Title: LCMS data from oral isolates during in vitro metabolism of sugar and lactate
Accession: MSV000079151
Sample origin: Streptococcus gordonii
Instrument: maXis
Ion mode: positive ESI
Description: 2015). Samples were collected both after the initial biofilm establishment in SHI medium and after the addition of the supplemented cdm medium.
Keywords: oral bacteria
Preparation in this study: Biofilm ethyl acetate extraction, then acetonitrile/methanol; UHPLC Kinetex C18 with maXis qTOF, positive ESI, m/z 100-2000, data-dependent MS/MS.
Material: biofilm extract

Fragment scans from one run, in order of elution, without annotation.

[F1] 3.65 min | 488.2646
m/z (Th)|RA
120.0822|0.052
127.0825|0.047
136.0772|0.054
143.1167|0.053
155.0813|0.229
171.0717|0.047
177.1040|0.066
181.0980|0.077
183.1501|0.047
187.1076|0.192
201.1228|0.074
214.1212|0.048
229.1198|0.092
244.1275|0.190
245.1280|0.061
260.1261|0.060
263.1389|1.000
295.1738|0.049
311.1707|0.048
343.2017|0.077
383.1732|0.114
383.6713|0.097
384.1801|0.058
410.2159|0.083
410.7249|0.059
411.2304|0.057
477.2393|0.055
488.2586|0.094

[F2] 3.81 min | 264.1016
m/z (Th)|RA
97.0403|1.000
98.0556|0.722
120.0469|0.689
120.0774|0.655
122.0702|0.600
140.0036|0.822
140.0424|0.645
140.9908|0.600
142.0396|0.811
144.1034|0.700
151.1198|0.700
158.0251|0.678
169.0565|0.611
178.9951|0.600
180.9977|0.722
184.0682|0.655
192.0148|0.733
193.0614|0.633
197.0052|0.589
199.1227|0.722
209.0242|0.611
212.0794|0.578
213.0805|0.789
220.1422|0.600
221.9115|0.678
227.1120|0.744
228.0878|0.645
228.1149|0.689

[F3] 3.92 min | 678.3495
m/z (Th)|RA
155.0829|0.125
171.0740|0.128
189.0862|0.128
229.1552|0.523
252.1366|0.140
256.1255|0.126
260.1261|0.132
383.2280|0.258
396.1849|0.193
410.2065|0.129
416.1822|0.123
423.2128|0.164
463.2372|0.123
480.2818|0.364
481.2809|0.159
492.2079|0.149
493.2521|0.164
537.3079|0.159
560.2793|0.121
564.2702|0.233
565.2618|0.193
568.3188|0.119
621.2942|0.138
627.7667|0.123
675.3494|0.115
675.5759|0.124
676.3332|0.283
678.3504|1.000

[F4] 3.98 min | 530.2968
m/z (Th)|RA
116.0690|0.752
120.0806|0.146
177.1078|0.196
183.1474|0.151
198.1324|0.160
217.1319|1.000
218.1337|0.250
245.1279|0.699
250.1245|0.155
263.1385|0.237
264.1111|0.171
268.1654|0.339
269.1689|0.210
301.1111|0.168
357.2077|0.196
360.1912|0.943
361.1961|0.449
362.1712|0.173
387.2375|0.155
388.2348|0.180
411.2412|0.159
415.2347|0.528
416.2344|0.298
432.2253|0.148
454.2281|0.155
474.9608|0.153
527.7818|0.180
530.2986|0.702

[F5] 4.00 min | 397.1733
m/z (Th)|RA
129.1009|0.061
143.1182|0.179
200.1122|0.068
213.1675|0.065
217.0701|0.061
225.0459|0.065
227.1000|0.090
229.1229|0.068
229.1546|0.721
230.1533|0.138
249.1149|0.067
268.0586|0.061
268.1647|0.117
305.1385|0.084
308.1274|0.063
315.1134|0.065
322.1240|0.061
326.2257|0.070
341.1337|0.103
353.6584|0.161
359.7082|0.065
366.9994|0.092
367.1710|0.088
383.1201|0.103
390.1865|0.065
391.1559|0.085
395.1612|0.092
397.1732|1.000

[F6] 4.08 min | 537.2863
m/z (Th)|RA
116.0708|0.282
120.0779|0.090
129.1004|0.079
136.0756|0.085
169.1320|0.128
181.1312|0.075
197.1287|0.150
217.1335|0.265
218.1369|0.177
226.1538|0.164
227.1020|0.349
228.1015|0.126
245.1277|0.371
254.1497|0.095
256.1317|0.079
261.1259|0.074
274.1558|0.087
320.1590|0.108
358.1645|0.084
389.2224|0.089
393.2061|0.070
415.7330|0.074
417.2209|0.129
479.7548|0.280
480.2571|0.098
528.7859|0.077
534.2444|0.080
537.2852|1.000

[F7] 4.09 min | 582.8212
m/z (Th)|RA
143.0812|0.169
143.1194|0.127
144.1196|0.189
169.1322|0.159
171.0769|0.427
197.1268|0.141
226.1591|0.103
229.1550|0.279
244.1267|0.117
284.1626|0.157
313.1818|0.181
328.2183|0.104
329.1540|0.122
341.1895|0.145
368.1935|0.127
379.1382|0.113
383.2270|0.372
426.2147|0.139
470.2748|0.144
493.1646|0.128
497.7664|0.958
498.2694|0.543
498.7681|0.141
499.2659|0.118
523.2789|0.104
568.3011|0.132
581.2979|0.121
582.8215|1.000

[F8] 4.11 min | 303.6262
m/z (Th)|RA
102.0581|0.355
140.0016|1.000
142.0556|0.355
144.1046|0.603
149.9813|0.290
158.0150|0.304
167.0308|0.299
168.0715|0.355
170.0459|0.285
171.0399|0.477
178.0598|0.304
188.0631|0.477
189.0066|0.308
195.9950|0.383
205.1148|0.346
209.1189|0.318
212.0765|0.285
224.1047|0.313
237.0162|0.290
247.0436|0.304
249.0847|0.332
251.0267|0.313
252.0710|0.290
254.1227|0.327
257.1153|0.580
270.1054|0.393
282.1324|0.430
295.1524|0.369

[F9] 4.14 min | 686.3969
m/z (Th)|RA
127.0862|0.229
143.1179|0.211
147.0757|0.256
155.0807|0.422
171.0764|0.266
189.0887|0.188
215.1398|0.447
226.1527|0.181
229.1543|0.216
260.1248|0.271
272.1619|0.204
281.1638|0.179
285.1206|0.156
297.1194|0.139
371.2284|0.164
403.2169|0.142
415.1963|0.164
439.2845|0.147
541.2671|0.174
543.2537|0.147
556.3021|0.159
573.3068|0.189
623.3597|0.149
669.3732|0.248
671.0156|0.196
684.4041|0.206
684.8618|0.139
686.3906|1.000

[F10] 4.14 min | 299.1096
m/z (Th)|RA
103.0517|0.114
120.0789|0.094
151.1205|0.103
157.1028|0.092
178.1012|0.096
183.0836|0.124
187.1697|0.094
189.0778|0.116
193.0592|0.105
195.0572|0.094
213.0686|0.183
218.1034|0.100
230.0787|0.103
244.1312|0.142
245.1397|0.096
255.1357|0.102
257.1136|0.109
257.1424|0.269
257.2480|0.190
260.1028|0.105
260.1959|0.111
264.0883|0.113
265.2577|0.218
273.0949|0.098
275.1429|0.096
297.1114|0.103
297.1647|0.116
299.1097|1.000

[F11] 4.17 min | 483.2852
m/z (Th)|RA
126.0539|0.051
183.1483|0.157
197.1236|0.055
211.1425|0.261
215.1399|1.000
216.1412|0.162
217.1462|0.058
230.1120|0.057
294.1838|0.059
303.1707|0.047
308.1968|0.075
311.2029|0.050
312.1915|0.053
316.1877|0.118
365.2169|0.048
376.2253|0.047
391.2352|0.076
394.2400|0.057
409.2458|0.054
411.2522|0.051
417.7406|0.055
421.2779|0.065
424.7447|0.067
426.2654|0.076
474.2816|0.271
474.7792|0.252
475.2856|0.080
483.2859|0.082

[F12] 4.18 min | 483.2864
m/z (Th)|RA
126.0545|0.058
183.1459|0.077
211.1431|0.102
215.1385|1.000
216.1411|0.115
230.1139|0.037
302.1693|0.060
308.1950|0.124
313.1517|0.036
316.1860|0.114
362.2212|0.036
369.2099|0.038
376.2242|0.039
391.2258|0.046
394.7081|0.041
402.7268|0.049
409.2415|0.058
415.7568|0.043
416.2360|0.040
418.2390|0.035
424.7463|0.077
426.2695|0.048
426.7438|0.039
438.7035|0.113
439.1945|0.041
474.2798|0.177
474.7798|0.056
483.2818|0.077

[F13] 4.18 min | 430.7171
m/z (Th)|RA
120.0804|0.076
155.0829|0.086
213.0860|0.123
217.1330|0.547
218.1386|0.054
230.1145|0.422
231.1164|0.102
240.1688|0.060
245.1278|0.418
252.1299|0.052
263.1351|0.049
292.1252|0.062
293.1488|0.045
305.1371|0.047
331.6653|0.059
359.2011|0.174
365.2198|0.055
373.2214|0.049
387.2114|0.043
399.1924|0.049
400.2029|0.048
405.2081|0.065
418.2312|0.048
420.2277|0.073
422.2020|0.152
422.7068|0.091
429.2122|0.054
430.7149|1.000

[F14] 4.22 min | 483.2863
m/z (Th)|RA
126.0544|0.048
167.1151|0.046
169.1305|0.049
183.1485|0.163
184.1518|0.057
185.0901|0.047
195.1130|0.044
211.1437|0.166
212.1014|0.040
215.1388|1.000
216.1411|0.107
230.1147|0.050
294.1815|0.050
308.1957|0.086
309.1962|0.040
313.1540|0.054
316.1866|0.166
331.1614|0.041
376.2178|0.042
409.2436|0.083
415.7357|0.067
421.2772|0.052
424.7445|0.092
426.2679|0.042
474.2805|0.275
474.7810|0.111
475.2852|0.081
483.2823|0.060

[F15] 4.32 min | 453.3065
m/z (Th)|RA
116.0730|0.181
154.1596|0.506
155.1154|0.224
167.1490|0.093
170.0614|0.158
174.0738|0.086
189.0405|0.124
195.1485|0.193
211.1792|0.306
213.0877|0.085
215.1376|0.447
223.1417|0.173
287.1620|0.093
289.1687|0.082
322.6631|0.089
340.2241|0.244
346.1886|0.091
346.8406|0.085
359.0966|0.082
377.0174|0.084
380.1656|0.093
403.7119|0.134
404.1803|0.085
406.2159|0.306
406.7189|0.172
415.6719|0.082
451.2637|0.086
453.3054|1.000

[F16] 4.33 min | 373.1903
m/z (Th)|RA
132.1006|0.433
141.0991|0.754
156.1015|0.401
200.1391|1.000
226.0453|0.492
229.1046|0.438
248.1167|0.417
254.1116|0.620
262.1104|0.433
264.1325|0.401
265.1192|0.428
280.1467|0.396
301.2385|0.412
305.1518|0.401
323.1407|0.412
324.6538|0.460
326.2068|0.406
327.1616|0.492
353.1440|0.642
354.0908|0.422
356.2074|0.594
357.8607|0.476
361.8450|0.449
362.1625|0.588

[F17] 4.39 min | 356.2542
m/z (Th)|RA
98.0962|0.146
106.0470|0.120
112.0716|0.142
132.0435|0.122
141.0987|0.140
153.0991|0.385
154.1584|0.148
155.1043|0.389
159.0450|0.133
187.0770|0.127
197.1288|0.181
201.1211|0.174
211.1064|0.120
211.1769|0.140
212.1039|0.320
217.1250|0.135
229.0865|0.138
229.1544|0.196
230.1577|0.312
239.1757|0.372
240.1575|0.136
243.1678|0.424
244.1758|0.189
288.1239|0.120
301.1522|0.153
333.1535|0.159
347.7085|0.129
356.2509|1.000

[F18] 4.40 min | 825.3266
m/z (Th)|RA
117.1075|0.166
120.0799|0.180
143.0818|0.178
155.0809|0.195
171.0755|0.382
177.0995|0.208
183.0742|0.220
187.1186|0.191
188.1047|0.205
203.0994|0.226
229.1550|0.214
240.1699|0.361
260.1233|0.363
290.1461|0.208
318.1432|0.161
320.1248|0.424
321.1919|0.164
357.1761|0.459
430.2074|0.195
522.2616|0.174
570.1198|0.170
608.8033|0.170
612.1815|0.159
624.3275|0.226
640.2534|0.161
696.3352|0.203
792.8738|0.166
825.3191|1.000

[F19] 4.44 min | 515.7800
m/z (Th)|RA
116.0353|0.070
116.0729|0.101
141.1005|0.099
169.1323|0.115
213.0875|0.097
216.0976|0.091
229.1478|0.093
230.1135|0.357
231.1090|0.120
234.1294|0.074
298.1379|0.072
335.1399|0.072
354.1508|0.071
378.8475|0.076
380.1851|0.098
416.2078|0.071
438.1970|0.082
461.7340|0.072
466.1450|0.080
466.2419|0.171
466.7465|0.177
476.2355|0.087
487.8635|0.071
504.7810|0.106
505.2938|0.082
513.2484|0.082
513.5163|0.086
515.7791|1.000

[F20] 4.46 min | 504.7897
m/z (Th)|RA
165.1328|0.078
183.1471|0.079
185.1629|0.106
197.1271|0.158
213.0850|0.227
226.1205|0.301
230.1123|1.000
231.1139|0.312
278.1184|0.093
307.1764|0.079
325.1867|0.125
332.1390|0.080
339.2013|0.087
341.2371|0.099
352.1648|0.154
372.1928|0.105
398.1754|0.109
399.1945|0.087
404.1963|0.097
431.2170|0.083
438.2671|0.128
438.7549|0.086
440.2436|0.101
468.2486|0.084
498.2757|0.116
502.2634|0.155
502.7594|0.211
503.2382|0.095

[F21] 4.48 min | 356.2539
m/z (Th)|RA
129.1144|0.069
132.1003|0.117
137.0620|0.075
154.1584|0.606
195.0516|0.069
197.1273|0.198
197.1653|0.155
198.1266|0.071
202.0226|0.066
211.1763|0.404
212.1849|0.122
214.0691|0.075
227.1748|0.076
229.1510|0.105
239.1748|0.317
239.9695|0.069
240.1753|0.069
243.1687|0.371
244.1669|0.066
245.0896|0.065
257.1901|0.065
308.1621|0.069
320.1798|0.065
326.1725|0.086
327.1221|0.080
328.0874|0.069
346.1961|0.080
356.2529|1.000

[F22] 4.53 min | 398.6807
m/z (Th)|RA
125.0782|0.045
197.1222|0.037
202.0962|0.039
211.0903|0.038
219.0950|0.036
222.0975|0.053
225.1038|0.045
229.1476|0.066
235.0927|0.039
253.1179|0.038
275.1230|0.060
277.1172|0.050
314.1335|0.038
317.1377|0.061
323.1448|0.051
326.0755|0.047
326.1115|0.036
326.1441|0.059
328.1344|0.069
341.1409|0.068
349.1407|0.173
358.1659|0.037
377.6864|0.039
391.6820|0.059
392.1890|0.055
392.6741|0.038
395.1847|0.039
398.6801|1.000

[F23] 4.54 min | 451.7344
m/z (Th)|RA
120.0812|1.000
121.0850|0.156
143.1178|0.201
184.0994|0.179
195.0759|0.229
201.1256|0.191
207.1128|0.150
212.1012|0.214
213.0715|0.141
229.1533|0.977
230.1572|0.166
235.1110|0.141
236.1864|0.150
261.1438|0.143
267.1349|0.143
309.1370|0.319
332.1231|0.445
350.1340|0.473
351.1412|0.136
372.1259|0.135
386.1869|0.168
396.2283|0.143
408.1915|0.216
435.2201|0.135
440.2496|0.271
443.2205|0.316
443.7107|0.198
451.7353|0.164

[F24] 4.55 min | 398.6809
m/z (Th)|RA
116.0695|0.078
120.0826|0.058
213.0965|0.073
221.0950|0.049
224.0957|0.050
228.1028|0.092
253.1210|0.080
254.1226|0.063
262.1201|0.082
275.1251|0.092
285.1219|0.101
313.0743|0.051
319.0911|0.093
326.1443|0.083
333.1717|0.050
339.0789|0.054
341.1497|0.059
349.1471|0.121
367.0000|0.053
372.1219|0.052
372.4445|0.053
372.8594|0.051
389.6726|0.118
390.2194|0.067
390.6781|0.054
391.6807|0.136
392.1739|0.052
398.6806|1.000

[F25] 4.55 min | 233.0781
m/z (Th)|RA
100.9892|0.053
120.0798|0.077
131.0665|0.081
135.9645|0.072
144.9521|0.073
160.9880|0.058
162.9915|0.068
167.1439|0.054
186.0523|0.084
187.1179|0.068
189.1598|0.078
204.0643|0.051
210.9474|0.062
215.1239|0.182
233.0779|1.000

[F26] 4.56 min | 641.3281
m/z (Th)|RA
129.1031|0.436
229.1178|0.604
229.1508|0.645
260.1862|0.483
320.1300|0.543
346.1813|0.443
377.1875|0.429
378.1389|0.470
381.0936|0.543
381.1946|0.597
400.1805|0.913
425.1265|0.510
471.2227|0.450
472.2388|0.443
472.2732|0.665
481.7113|0.456
487.1867|0.483
497.7577|0.510
501.2568|0.591
508.5494|0.517
539.2742|0.477
539.7893|0.443
547.2516|0.846
560.2174|0.436
569.2886|0.443
573.3510|0.450
596.2586|0.557
639.3623|1.000

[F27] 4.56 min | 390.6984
m/z (Th)|RA
110.0769|0.205
122.0189|0.351
143.0821|0.183
143.1180|1.000
149.0252|0.303
170.0404|0.181
171.1124|0.662
172.1231|0.170
198.0565|0.189
199.1043|0.285
200.1458|0.183
217.1313|0.279
227.1030|0.213
229.1483|0.298
259.1471|0.202
267.0950|0.303
272.1305|0.181
285.1197|0.279
294.1753|0.199
306.1446|0.444
308.1027|0.205
310.1560|0.327
341.1747|0.176
359.9978|0.183
364.1604|0.253
382.1687|0.290
384.1808|0.215
390.6964|0.292

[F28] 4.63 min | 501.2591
m/z (Th)|RA
120.0801|0.054
136.0775|0.117
155.0797|0.071
173.1280|0.136
212.1409|0.053
213.0850|0.114
214.0869|0.053
217.1339|0.082
229.1526|0.117
230.1129|1.000
231.1160|0.222
233.1279|0.061
234.1301|0.103
240.1657|0.051
245.1320|0.051
251.1397|0.059
252.1332|0.095
261.1223|0.106
330.1636|0.057
337.2213|0.073
393.2445|0.051
400.7163|0.086
401.2191|0.057
408.1849|0.052
415.1974|0.075
435.2270|0.086
447.2328|0.070
501.2578|0.122

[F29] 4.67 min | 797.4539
m/z (Th)|RA
120.0796|0.163
126.0528|0.190
169.1305|0.144
197.1294|0.249
227.0879|0.132
245.1315|0.126
295.1114|0.118
314.6664|0.126
326.1941|0.126
341.1821|0.132
342.1799|0.172
354.1597|0.130
358.2130|0.210
375.2433|0.136
455.2626|0.148
457.2420|0.118
468.2457|0.202
566.3139|0.201
567.3289|0.229
583.3160|0.189
601.3318|0.133
682.4021|0.159
684.3737|0.126
698.3853|0.277
787.8666|0.123
795.3723|0.142
795.4704|0.135
797.4525|1.000

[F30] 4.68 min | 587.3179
m/z (Th)|RA
120.0801|0.333
143.0821|0.300
155.0827|0.943
155.1136|0.163
188.0065|0.163
203.1018|0.182
229.1557|0.238
235.0835|0.163
240.1634|0.323
268.1651|0.693
341.1658|0.212
372.2219|0.179
383.2247|0.708
391.2029|0.196
432.1890|0.203
441.5189|0.170
444.2632|0.198
462.7311|0.203
472.2530|1.000
473.2556|0.450
499.1195|0.191
521.2664|0.177
539.6924|0.175
551.8175|0.177
555.2825|0.177
576.7396|0.182
584.8162|0.165
587.3134|0.722

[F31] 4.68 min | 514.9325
m/z (Th)|RA
133.0838|0.214
143.1131|0.227
173.1297|1.000
177.1040|0.236
201.1230|0.512
215.1413|0.199
216.1404|0.375
217.1313|0.245
229.1633|0.223
230.1114|0.238
269.1022|0.177
324.1664|0.166
340.1570|0.329
350.6801|0.177
362.6506|0.166
382.1947|0.212
404.6768|0.170
414.2176|0.172
430.7059|0.230
434.5090|0.179
448.2267|0.572
449.2298|0.188
494.2495|0.168
496.7791|0.196
502.2396|0.260
512.2430|0.510
512.7509|0.408
513.2488|0.433

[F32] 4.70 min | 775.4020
m/z (Th)|RA
280.1269|0.209
387.1982|0.183
411.7416|0.183
427.2713|0.212
458.2341|0.206
495.2676|0.185
508.3342|0.191
528.7676|0.305
533.6573|0.204
559.5865|0.183
572.1795|0.206
600.7770|0.191
610.7793|0.206
640.3041|0.224
641.2966|0.193
644.0128|0.248
649.7103|0.196
672.3394|0.399
692.3553|0.238
748.3010|0.193
750.3821|0.217
764.9116|0.217
771.8871|0.530
772.3975|1.000
772.9000|0.399
773.3817|0.426
773.8907|0.316
775.3945|0.890

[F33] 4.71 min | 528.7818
m/z (Th)|RA
132.1019|0.401
141.0990|0.168
155.0828|0.327
169.0968|0.143
186.1230|1.000
187.1248|0.225
199.0734|0.140
214.1198|0.972
215.1181|0.121
219.1318|0.838
223.0898|0.120
245.1270|0.185
256.1297|0.196
284.1245|0.544
330.1657|0.194
348.1801|0.253
363.1737|0.141
369.2115|0.252
384.9926|0.118
397.2095|0.272
422.2224|0.170
447.2472|0.179
463.2355|0.230
463.7285|0.188
465.2431|0.141
496.2686|0.135
500.2094|0.132
526.2628|0.146

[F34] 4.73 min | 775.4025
m/z (Th)|RA
148.0620|0.161
171.0766|0.148
215.1314|0.171
230.1087|0.165
351.1237|0.136
451.0795|0.138
466.2224|0.138
535.8986|0.132
541.7656|0.134
547.7577|0.142
574.7435|0.148
598.7105|0.165
603.3162|0.146
649.8301|0.254
653.3881|0.134
661.3274|0.130
668.7644|0.140
672.3341|0.138
727.8476|0.132
741.3690|0.159
764.0236|0.167
765.8785|0.136
771.3831|0.148
771.8926|1.000
772.3909|0.646
772.9058|0.372
773.3807|0.150
775.3979|0.386

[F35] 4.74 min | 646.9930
m/z (Th)|RA
195.1094|0.082
199.0746|0.065
211.1418|0.066
212.1023|0.061
213.1151|0.079
227.1298|0.057
229.1522|0.090
244.1278|0.061
251.1272|0.057
252.1310|0.069
254.1353|0.057
284.1214|0.075
323.1705|0.061
417.1856|0.060
419.7197|0.058
420.1882|0.084
428.2115|0.148
468.2357|0.061
520.2626|0.059
558.2619|0.061
573.3017|0.065
607.8416|0.088
617.3284|0.082
644.0082|1.000
644.3400|0.069
645.0106|0.353
645.3207|0.086
646.9951|0.103

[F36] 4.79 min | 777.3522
m/z (Th)|RA
143.1131|0.101
173.1194|0.101
174.0922|0.095
183.1482|0.096
213.1198|0.187
213.1645|0.096
217.1378|0.200
226.1650|0.098
244.1309|0.188
377.7018|0.122
445.1309|0.098
463.2234|0.110
493.2809|0.109
518.2218|0.102
534.7566|0.098
554.7807|0.124
632.7173|0.099
650.3292|0.102
654.3295|0.161
662.9407|0.102
675.2907|0.109
725.3637|0.101
749.3193|0.130
758.3768|0.118
774.8891|0.099
775.3841|0.139
775.8362|0.098
777.3489|1.000

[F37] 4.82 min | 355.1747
m/z (Th)|RA
120.0806|0.280
163.0221|0.276
167.0128|0.356
171.1494|1.000
181.0277|0.310
183.1321|0.280
199.1415|0.402
208.0611|0.276
219.0449|0.280
237.0864|0.280
242.1201|0.280
256.1921|0.293
262.7317|0.284
264.0644|0.284
265.0432|0.410
282.0750|0.364
283.1341|0.284
290.1782|0.289
300.0959|0.272
307.0001|0.272
309.1327|0.289
318.1063|0.464
338.8225|0.343
342.1165|0.284
345.6631|0.276
349.1723|0.314
355.1754|0.816

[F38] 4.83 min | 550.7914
m/z (Th)|RA
133.0617|0.093
136.0743|0.123
137.0800|0.083
155.0807|0.254
169.1343|0.057
183.1494|0.238
184.1485|0.079
213.0868|0.174
215.1404|0.074
217.1326|0.170
230.1128|1.000
231.1157|0.153
235.1437|0.144
239.1755|0.080
245.1281|0.125
252.1346|0.068
263.1360|0.142
312.1869|0.070
337.2228|0.205
360.1919|0.078
365.2155|0.096
366.2244|0.097
399.2019|0.098
419.7265|0.124
435.2947|0.088
507.2648|0.082
508.2518|0.062
550.7889|0.132

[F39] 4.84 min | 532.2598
m/z (Th)|RA
116.0685|0.135
164.0426|0.131
187.1070|0.174
215.1159|0.131
258.1070|0.186
289.8935|0.133
310.0551|0.135
342.1790|0.164
345.6890|0.133
371.1743|0.131
379.1613|0.139
396.1936|0.158
396.7050|0.246
397.1487|0.141
410.6940|0.151
413.2329|0.141
422.1158|0.133
422.2285|0.139
423.2328|0.149
424.6711|0.149
433.1858|0.135
434.7205|0.154
461.3107|0.145
468.2571|0.146
479.7477|0.135
501.7639|0.156
530.2755|0.208
532.2612|1.000

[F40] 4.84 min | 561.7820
m/z (Th)|RA
120.0795|0.168
134.0752|0.126
136.0747|0.759
137.0782|0.116
166.0804|0.146
172.1127|0.116
213.0848|0.156
217.1268|0.244
231.1189|0.131
235.1453|0.400
240.1761|0.116
244.0904|0.113
263.1375|0.246
264.1343|0.153
276.9945|0.116
337.2222|0.121
397.1534|0.123
419.7313|0.113
430.7192|0.739
431.2178|1.000
432.2195|0.166
456.2546|0.120
479.2814|0.115
512.2502|0.171
518.2082|0.118
544.2280|0.118
555.2742|0.141
561.7786|0.533

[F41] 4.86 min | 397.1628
m/z (Th)|RA
107.0803|0.088
131.0019|0.094
133.9691|0.113
135.0041|0.113
191.9592|0.098
199.0717|0.098
217.1334|0.110
252.0898|0.118
253.0887|0.101
270.0979|0.199
271.0350|0.109
274.1170|0.098
277.1004|0.103
280.1767|0.101
284.0911|0.094
301.1245|0.105
306.1271|0.098
312.0936|0.102
313.1077|0.106
318.1141|0.097
327.1317|0.088
367.8154|0.103
375.8455|0.107
378.0576|0.093
383.1599|0.125
384.1611|0.098
392.1283|0.088
397.1611|1.000

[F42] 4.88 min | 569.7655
m/z (Th)|RA
169.1367|0.352
181.1322|0.231
197.1249|0.367
217.1322|0.225
226.1188|0.231
230.1076|0.429
230.1480|0.222
241.0002|0.207
258.1069|0.219
294.1820|0.281
321.1420|0.210
337.1089|0.256
376.2200|0.707
382.1638|0.216
391.6792|0.235
394.1864|0.247
438.6963|0.306
441.2173|0.750
461.9478|0.235
473.2710|0.519
473.3090|0.407
513.7371|0.207
518.7564|0.219
524.8755|0.278
525.2673|0.284
525.7633|0.481
567.7858|0.238
569.7645|1.000

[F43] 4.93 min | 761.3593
m/z (Th)|RA
101.0732|0.092
195.1071|0.107
211.1469|0.088
212.1400|0.092
217.1286|0.086
257.1263|0.086
319.1302|0.106
340.1755|0.088
367.1669|0.091
377.1797|0.102
393.1221|0.095
400.1454|0.092
422.2016|0.102
438.1713|0.100
442.7449|0.109
501.2290|0.095
543.2673|0.088
653.3345|0.157
657.7753|0.103
669.1708|0.089
677.4904|0.092
677.9722|0.088
733.3538|0.100
740.3301|0.088
744.2287|0.089
753.9351|0.089
758.9105|0.157
761.3568|1.000

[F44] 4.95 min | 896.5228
m/z (Th)|RA
217.1314|0.200
229.1558|0.250
230.1722|0.129
245.1273|0.163
342.1796|0.226
417.1828|0.120
427.2716|0.118
428.2109|0.369
455.2662|0.158
456.2695|0.162
487.1955|0.117
554.3369|0.127
554.7525|0.130
583.3297|0.292
584.3274|0.193
591.1814|0.122
602.2588|0.139
625.2513|0.127
636.7986|0.129
640.2076|0.155
650.8215|0.130
654.3795|0.136
698.3973|0.572
699.3817|0.151
700.3956|0.130
709.8127|0.141
728.4489|0.118
896.5204|1.000

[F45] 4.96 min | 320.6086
m/z (Th)|RA
100.0753|0.533
104.0541|0.592
107.0556|0.525
116.0696|0.892
128.0717|0.567
130.0614|0.650
133.9922|0.608
134.0659|0.550
146.0324|0.508
149.1319|0.567
161.0258|0.525
165.0510|0.542
167.0796|0.592
172.0634|0.600
180.9785|0.708
181.0302|0.608
190.0391|0.550
193.0472|0.525
206.1507|0.517
222.0803|0.542
237.0496|0.550
242.0519|0.558
264.0850|0.517
265.0918|0.842
274.0953|1.000
275.1031|0.658
303.2384|0.542
317.0537|0.517

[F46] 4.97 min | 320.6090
m/z (Th)|RA
98.0588|0.311
114.0566|0.347
135.0240|0.342
154.0191|0.505
158.9266|0.322
161.0638|0.301
165.0485|0.301
172.0278|0.296
172.1101|0.301
178.1384|0.301
186.0550|0.398
188.0393|0.332
200.0868|0.306
211.1383|0.470
215.0908|0.337
228.1054|0.571
233.0284|0.301
236.0794|0.326
248.1086|0.393
255.0777|0.730
265.0822|0.322
274.0733|0.301
274.0962|1.000
287.7222|0.301
314.1688|0.306

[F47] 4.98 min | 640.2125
m/z (Th)|RA
89.0619|0.286
97.0740|0.291
212.1429|0.308
237.1692|0.326
238.1940|0.295
256.1253|0.308
265.1599|0.317
287.9450|0.299
298.1826|0.295
305.1754|0.295
318.0717|0.291
336.1208|0.299
425.2702|0.326
481.5717|0.313
498.2884|0.291
511.7275|0.339
524.7775|0.594
543.7593|0.348
589.7936|0.317
591.3638|0.608
592.2902|0.299
594.3408|0.313
599.1927|0.313
599.3755|0.410
601.8557|0.507
602.3575|1.000
602.8450|0.339
633.2932|0.313

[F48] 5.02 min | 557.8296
m/z (Th)|RA
133.0830|0.331
140.1437|1.000
188.1047|0.373
210.1100|0.336
221.1377|0.217
229.1591|0.307
235.1006|0.349
245.1145|0.225
283.0925|0.190
326.1970|0.196
340.1352|0.222
348.1854|0.209
350.0907|0.222
350.1510|0.220
352.0862|0.315
407.1571|0.196
409.1547|0.312
425.7260|0.209
430.1485|0.503
436.1741|0.206
445.1993|0.296
474.7349|0.272
527.8024|0.302
529.7657|0.190
549.3225|0.463
549.8079|0.304
555.3555|0.243
557.8260|0.439

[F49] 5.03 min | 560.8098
m/z (Th)|RA
140.1435|0.373
141.1454|0.201
226.1232|0.218
233.1651|0.218
245.1124|0.278
348.1520|0.171
350.0841|0.210
350.2143|0.167
362.2224|0.161
390.9038|0.214
399.2602|0.308
407.1566|0.199
409.1526|0.199
410.1561|0.208
413.1966|0.163
430.1509|0.216
432.1447|0.289
434.1463|0.167
444.2147|0.191
444.3125|0.176
445.2025|0.407
446.2077|0.206
496.1000|0.173
549.3093|0.272
549.8206|0.214
558.2874|1.000
559.2938|0.353
560.8077|0.521

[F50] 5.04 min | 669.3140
m/z (Th)|RA
116.0710|0.152
167.0810|0.094
170.0978|0.101
188.0993|0.097
217.1367|0.185
226.1499|0.096
227.1046|0.251
230.1239|0.105
315.1430|0.089
345.6631|0.101
358.1846|0.114
360.1861|0.090
368.7054|0.096
412.2303|0.117
463.2511|0.094
532.2329|0.088
537.3184|0.094
540.7793|0.088
601.2968|0.092
611.7731|0.099
621.3940|0.154
623.8798|0.154
624.3636|0.199
626.3380|0.123
658.3486|0.151
658.8174|0.115
666.3183|0.126
669.3137|1.000

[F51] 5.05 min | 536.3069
m/z (Th)|RA
102.0721|0.056
116.0696|0.052
169.0948|0.049
183.1138|0.080
189.0804|0.049
195.1134|0.054
229.1541|0.502
230.1582|0.236
231.1243|0.061
231.1727|0.057
299.9068|0.047
308.1599|0.100
326.0683|0.052
326.2072|1.000
327.2111|0.192
328.2123|0.050
339.1237|0.057
368.6557|0.050
376.6929|0.051
381.6728|0.056
386.1806|0.049
449.7268|0.048
468.2011|0.047
476.3059|0.051
484.2612|0.053
514.2336|0.051
516.1037|0.050
533.7782|0.052
